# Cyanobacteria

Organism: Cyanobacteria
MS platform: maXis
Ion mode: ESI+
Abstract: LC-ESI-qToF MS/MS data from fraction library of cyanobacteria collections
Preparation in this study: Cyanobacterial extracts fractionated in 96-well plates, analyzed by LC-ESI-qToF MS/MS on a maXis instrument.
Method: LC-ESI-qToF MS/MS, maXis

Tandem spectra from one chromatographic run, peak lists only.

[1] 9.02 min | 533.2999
185.1400 134
206.0776 134
207.0989 131
223.1169 137
231.9130 137
251.1581 156
253.1409 128
277.1375 137
291.2051 153
295.1038 141
314.8091 141
349.1596 137
357.2092 153
392.4159 128
412.2647 141
446.2406 134
455.2514 134
456.2201 128
459.2690 147
461.2284 137
462.2385 156
473.2310 153
473.2758 144
474.2293 153
476.2378 153
477.2591 340
487.2547 209
488.2389 253
500.2217 153
501.2343 418
515.2438 999
516.2408 484
517.2529 334
518.2228 134
520.4645 134
531.4066 262

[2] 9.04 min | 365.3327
95.0840 284
116.9056 511
124.1198 325
158.9613 771
166.9734 333
171.9220 333
193.9356 463
203.1367 414
205.0218 341
214.1762 333
218.8592 309
221.8552 390
226.9448 999
241.2563 317
244.1214 309
254.1935 373
257.1054 333
259.7291 398
275.8039 300
301.2126 658
311.2350 365
318.1732 317
319.2615 382
321.2138 333
324.0618 309
324.7286 365
327.2149 731
327.7016 365
339.2155 276
347.2840 300
350.7384 292
362.8478 325
363.1960 438
363.2383 292

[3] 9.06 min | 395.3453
133.0770 199
166.0847 174
170.9968 196
173.0984 235
175.9937 164
189.1618 139
196.1567 135
219.1302 153
226.2556 164
243.0845 146
259.2386 156
261.0788 139
268.1036 164
281.2549 181
313.1685 135
314.6645 156
315.1944 142
327.2227 999
331.1682 146
337.8643 178
341.7315 135
347.2247 139
348.9069 153
349.1810 288
352.2946 156
354.1950 380
357.2319 142
363.0754 196
372.3999 174
375.2177 149
377.2843 203
386.1759 156
392.2978 164
393.0314 188
393.2234 235
393.2564 171

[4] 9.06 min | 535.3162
166.1745 248
181.0544 277
208.0999 277
221.1561 295
261.9440 266
267.2257 300
305.3046 312
316.1138 254
329.2167 306
373.7954 318
384.3241 300
388.2752 271
404.2058 254
419.2168 451
434.2070 502
435.2610 560
437.1733 266
447.2226 854
448.2164 410
448.2725 295
454.0548 289
457.1817 260
463.3024 364
467.3581 283
478.2121 260
493.3332 347
494.1921 289
501.2230 277
504.3221 260
506.2244 300
507.2770 837
508.2701 271
515.2448 560
520.2535 271
533.2507 999
533.3846 375

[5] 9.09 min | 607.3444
143.9106 85
242.1317 79
308.2604 82
320.1655 100
321.2654 80
344.0196 79
356.1712 76
404.9177 82
431.0144 105
434.2206 106
434.2491 116
435.2363 74
446.1990 130
447.2158 108
460.2202 290
461.2346 130
462.2336 127
467.7403 76
490.2543 121
505.2254 124
506.2294 206
507.2460 93
507.2803 105
515.2404 109
517.2421 84
518.2548 82
519.2398 101
533.2529 999
534.2526 489
535.2664 698
536.2728 439
537.2732 105
579.2495 97
580.2933 111
604.4213 77
605.3466 146

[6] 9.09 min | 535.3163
144.0777 244
151.1140 212
203.0456 217
211.0559 234
252.0903 244
254.1328 228
271.2377 217
333.2465 272
339.2811 293
407.1958 234
419.2487 288
420.2182 435
421.1908 272
428.8806 277
430.3246 320
433.2611 223
434.2428 413
435.2499 511
447.2173 407
448.2171 331
449.2148 223
462.2611 402
463.2918 223
468.6576 250
470.2231 244
470.7870 272
478.2287 239
489.2295 266
496.2899 217
500.2441 304
507.2717 999
508.2775 304
517.2524 217
532.3691 424
533.2413 755
533.3909 255

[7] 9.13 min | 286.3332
139.1422 30
161.0928 40
164.8329 33
176.1074 30
198.9741 32
200.1410 43
220.9303 37
227.0800 40
227.1310 33
236.2437 32
238.8881 33
243.8916 33
256.9238 31
262.0764 32
262.7276 32
266.1358 39
268.1756 33
268.2960 56
284.1997 41
284.2928 999

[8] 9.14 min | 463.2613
97.0623 264
130.9982 300
154.0327 307
157.1560 285
180.9769 250
203.1000 328
209.1293 300
235.0032 343
243.2890 343
251.8856 285
271.3204 350
318.6814 300
321.2056 400
327.2173 285
339.8175 257
345.2880 250
354.2901 264
365.7469 250
368.8061 328
395.3112 328
400.1069 271
401.8048 257
402.2997 307
405.3074 257
424.3305 321
432.3017 343
434.3443 371
443.1620 343
447.1725 264
450.8292 264
457.4418 386
461.2209 999
461.2833 328
461.3137 464
461.3624 271
461.4052 421

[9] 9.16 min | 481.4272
137.0186 246
141.0198 256
169.0764 213
172.0475 208
179.1368 223
181.0145 213
183.0985 213
193.0306 237
208.1002 242
209.1582 284
229.2115 251
267.2703 289
271.1533 213
297.2863 237
303.2264 431
337.2761 213
338.2751 956
339.2808 270
340.2948 227
365.2637 237
365.3170 223
367.2792 412
369.2038 251
379.2788 999
380.2820 512
404.7908 208
437.8234 218
441.2870 327
441.3423 251
446.3144 208
449.7143 242
462.2565 246
463.3705 847
464.3964 412
479.3282 237
479.4262 265

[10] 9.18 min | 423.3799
97.1017 361
101.8680 302
113.0156 272
126.9277 296
216.9208 242
220.9288 254
222.1109 242
229.1486 307
231.2747 260
235.1654 237
239.1255 331
241.1736 248
254.1498 367
288.9181 999
289.9203 343
291.1993 325
295.1982 420
295.2381 260
296.1965 272
313.2065 331
314.1986 242
321.1456 260
328.8819 349
329.1021 266
335.1816 272
353.2986 432
353.3275 296
354.3683 254
362.7049 307
364.2987 337
368.3673 272
382.7348 302
382.9724 242
392.2516 254
420.3025 266
421.2894 296

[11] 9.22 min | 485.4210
121.1007 730
156.0552 698
166.1543 809
191.1053 634
288.9177 761
339.1138 618
341.2342 919
350.9070 745
353.2973 999
362.0453 713
370.8773 650
383.2175 666
406.3463 698
431.9173 571
439.7750 777
440.0547 555
441.3249 603
443.2594 523
445.3062 761
449.2693 666
478.7791 587
482.3920 587
482.5188 555

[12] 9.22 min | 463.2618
95.0803 349
161.1309 357
175.0763 357
214.2611 292
226.9482 284
227.2392 398
231.1746 309
242.2809 373
254.1686 447
270.3124 357
283.8484 406
300.0556 382
325.8457 325
332.2933 999
337.2873 333
341.1768 292
349.2758 300
353.3093 690
354.3006 292
367.2524 333
368.7950 300
381.2931 406
387.0651 422
395.3796 325
396.3221 487
416.2967 325
421.3150 398
425.2544 325
427.3626 309
428.3013 431
444.2483 309
456.1406 317
460.3374 349
461.2263 747

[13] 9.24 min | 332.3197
137.8606 874
147.1184 609
171.1711 656
194.9318 687
200.1631 546
210.9607 796
218.7590 624
235.0943 734
236.0628 546
255.2734 578
266.8567 671
267.0290 999
272.8762 656
284.2870 687
285.2208 578
300.7620 874
321.6868 656

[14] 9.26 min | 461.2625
109.0946 205
112.0688 200
155.0786 247
158.9643 276
159.1124 233
162.1142 200
167.0687 205
168.0622 209
177.0879 219
181.0831 214
187.1651 238
227.0098 209
245.1883 200
246.1897 271
258.2482 224
273.1712 224
281.9585 209
285.2751 276
293.3001 238
305.2060 205
307.2505 200
307.3482 228
321.2613 205
332.2833 262
353.2975 528
363.8518 238
381.2936 999
382.3005 395
415.4458 271
418.3800 409
423.3075 319
426.9815 243
441.3369 333
445.3661 518
446.3759 228
459.3826 209

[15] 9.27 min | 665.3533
91.0515 108
173.1239 86
183.2187 82
288.1856 90
294.9283 90
309.8342 82
332.2878 295
333.3023 95
334.3198 88
335.1537 97
335.3287 86
337.2668 105
353.2994 999
354.3055 215
355.2356 103
356.3131 80
368.4297 82
396.1691 86
439.2040 84
471.5738 80
487.2053 151
496.8653 93
530.8442 108
533.8200 101
538.3686 82
549.2482 86
559.2571 82
573.2485 134
574.2518 157
601.2358 112
607.2783 90
609.4089 84
619.3845 88
661.4489 155
662.4758 93
663.4243 82

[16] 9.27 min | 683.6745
159.1702 95
194.1206 89
217.1127 85
221.1493 78
224.1042 93
226.0123 95
226.0871 89
226.9500 83
227.1418 80
233.2022 89
236.1293 99
246.8898 97
251.1236 78
284.1586 99
296.8490 93
331.2553 80
332.0020 89
351.1658 80
353.2982 999
354.3041 339
355.2131 95
356.2305 78
377.1493 95
402.2017 85
412.9019 91
428.7189 83
447.8986 80
475.2115 89
546.9788 99
566.1410 87
608.3578 85
618.7902 80
619.8800 89
634.3293 93
669.2720 85
680.3937 106

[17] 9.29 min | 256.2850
109.1009 999
131.1000 799
162.1826 636
178.9840 745
185.9580 745
194.1400 963
201.1774 781
204.9127 727
216.1372 981
224.0446 745
224.1995 781
226.0810 999
231.0488 527
236.9404 727
238.2419 636
243.0580 672
244.8019 817
247.8477 763
254.2463 709

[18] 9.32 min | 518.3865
221.0573 980
235.1185 711
243.9593 903
252.2483 865
259.2381 672
270.3108 826
349.0587 672
375.3086 788
381.2982 999
419.8153 692
430.2130 942
438.9889 865
448.3083 942
449.1347 711
463.4111 672
485.2840 903
515.3001 749
515.3533 634
516.3527 480
516.5092 883

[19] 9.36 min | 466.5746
95.0839 370
119.0653 396
130.0656 405
146.0893 465
158.9548 396
162.1375 431
203.1053 344
224.0632 431
242.2829 715
243.2877 379
292.8512 388
294.7754 448
316.2125 370
340.2682 379
345.8608 370
353.2956 414
362.8816 414
370.2784 422
378.2877 353
390.9818 431
397.1852 405
397.3315 353
399.8633 353
413.7975 379
425.3374 999
426.3364 672
427.3530 388
441.0810 500
446.4185 405
463.2206 370
463.7886 594
464.2167 431
464.3075 715
464.3827 543
464.4276 414
464.5133 517

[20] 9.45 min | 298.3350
105.0215 58
141.1257 52
184.8866 41
197.1304 50
214.2224 69
214.9951 48
227.9469 118
235.8913 51
239.2321 55
247.1062 55
250.1473 67
256.2603 999
257.2627 346
258.2517 52
279.1853 87
282.1497 56
284.1190 74

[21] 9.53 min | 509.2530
137.1442 274
231.1106 289
244.7968 228
277.1675 258
280.8912 218
286.9515 254
287.2516 218
288.9239 269
305.2421 243
306.8934 355
308.8833 476
335.2536 243
337.2690 421
338.2804 436
349.1412 233
353.2592 233
374.8815 284
379.2795 532
380.2796 248
381.2937 704
419.3101 684
420.3225 218
455.7997 243
465.2907 233
466.8892 324
471.2983 228
474.2942 248
476.4119 243
480.7575 233
485.3596 350
489.3812 502
490.3898 542
491.3971 233
495.4576 264
498.6748 279
507.3979 999

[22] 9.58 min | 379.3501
90.9740 415
109.1034 415
141.0644 494
145.9379 539
170.9915 517
180.1395 415
213.1200 550
224.1587 550
225.1671 651
226.9534 505
234.2224 415
239.1924 483
243.9400 505
247.1723 427
252.8053 674
253.1409 427
255.2099 471
257.1915 438
273.7219 471
289.9667 483
290.0820 505
295.1927 640
297.0868 483
303.1520 427
323.2667 427
329.1732 460
330.0802 438
335.2231 471
339.2155 449
346.2128 539
349.6879 494
364.3469 460
376.8145 427
377.1893 505
377.2538 674
377.3222 999

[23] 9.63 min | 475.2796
108.0867 188
140.0634 233
157.1178 188
161.1325 193
187.0754 224
200.9462 184
226.9503 197
227.1719 188
235.1944 206
240.2642 193
281.2931 202
288.0642 228
312.6682 175
321.2113 179
345.6712 193
360.8891 193
367.3205 202
369.1332 197
380.1667 179
394.8077 202
395.1677 215
395.3128 999
396.3107 425
405.1814 246
407.3678 228
409.3210 497
411.2981 246
442.3810 175
450.9251 251
469.4284 175
472.1161 224
472.3192 430
472.4390 197
473.0967 659
473.4302 179
473.4942 336

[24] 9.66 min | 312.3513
118.9436 205
125.0905 186
128.1048 224
128.9442 209
133.0423 190
135.0521 205
154.1310 247
158.9638 219
176.9584 257
178.0775 219
181.0112 190
187.7897 238
193.9020 214
194.9817 200
196.0058 200
197.8185 190
203.0767 295
209.2266 190
226.0217 224
226.9496 205
232.8867 190
237.1432 200
241.9799 224
242.9026 205
245.0330 195
248.9023 205
256.2726 205
264.8799 186
271.2901 228
288.1389 219
293.2121 228
293.2863 599
294.2844 209
297.1893 186
310.3061 999

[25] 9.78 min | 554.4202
210.1171 925
216.9226 446
226.9503 510
230.9286 436
236.9164 425
243.1702 659
246.1496 425
285.1868 563
285.2708 404
294.9460 755
341.1754 425
358.2853 425
404.9095 500
417.1848 457
417.2376 414
418.8821 446
421.2233 478
427.8835 563
428.2624 532
443.8270 446
447.7605 404
485.8014 446
502.8382 436
511.0976 467
524.3488 478
543.3829 606
543.8608 606
551.3878 425
551.8190 956
552.3824 999
552.5569 478
552.8937 893

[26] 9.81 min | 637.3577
158.9638 224
182.9708 179
226.9468 691
228.9481 182
254.1542 185
362.9255 775
363.9275 283
422.2354 259
423.2449 215
430.9121 528
476.2218 206
485.2367 209
486.2228 280
487.2179 185
503.2385 256
531.2408 346
535.2599 256
545.2488 748
546.2525 581
547.2485 212
559.2692 647
560.2757 224
564.2698 182
573.2510 572
574.2542 224
587.2575 191
588.2621 173
600.5281 191
619.2849 999
620.2946 441
621.2919 265
633.7327 173
634.1476 322
634.4550 191
635.1360 450
635.3131 262

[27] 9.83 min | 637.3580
158.9583 141
362.9230 145
421.2223 124
422.2399 192
430.9100 179
459.2097 285
472.2169 151
476.2292 124
478.2421 124
479.2263 145
485.2477 166
486.2125 166
487.2523 151
499.2078 143
513.2256 164
517.2196 126
517.2505 151
531.2343 198
535.2648 211
541.2222 126
545.2524 999
546.2549 530
547.2629 353
559.2651 694
564.2808 183
565.2737 149
573.2506 400
574.2506 141
578.2773 138
587.2682 224
588.2648 164
619.2884 383
620.2904 215
621.2972 160
635.1520 185
635.4388 128

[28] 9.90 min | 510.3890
185.1319 45
210.1117 35
226.9484 78
228.9461 35
250.7840 37
254.1458 46
256.2603 92
256.3002 36
257.2586 60
291.8003 34
295.2303 43
298.3094 39
309.2821 39
329.2816 38
337.2645 39
362.9122 36
365.9558 40
373.2145 39
380.8784 39
383.0218 34
397.2291 39
407.2767 38
421.2404 45
425.8159 40
434.2110 40
443.8572 39
447.1677 59
471.7992 69
496.4680 41
499.8531 37
507.1419 37
507.3571 39
507.8459 46
508.5457 999

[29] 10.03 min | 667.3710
158.9608 267
226.9450 267
273.0933 267
338.1679 258
362.9236 324
367.3070 656
368.3144 281
407.2280 506
421.2317 403
422.2357 497
449.2317 272
451.2087 835
452.2118 544
465.2235 764
466.2313 427
495.3155 281
498.9030 258
503.2474 783
521.2509 399
521.2869 347
537.2466 309
549.2818 905
550.2887 309
566.2862 999
567.2912 272
575.2681 497
576.2744 389
577.2854 380
593.2766 717
594.2747 384
595.2925 300
623.3234 291
624.3275 291
649.2993 567
651.7702 291
665.4540 352

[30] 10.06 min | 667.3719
158.9617 587
175.1076 300
184.9885 300
226.9510 500
226.9898 450
252.8784 406
283.2614 337
329.2529 337
346.7836 418
362.8442 281
362.9480 300
367.3154 649
421.2514 343
423.2534 443
435.2530 294
447.2649 287
451.2217 375
452.2135 531
466.3519 287
472.2245 331
476.2165 343
503.2458 999
504.2502 506
507.2678 350
521.2772 549
522.3043 443
547.7730 306
549.2842 599
566.2864 475
567.2805 624
577.2780 387
593.2683 668
631.2731 312
650.3332 450
664.4846 325
664.5256 306
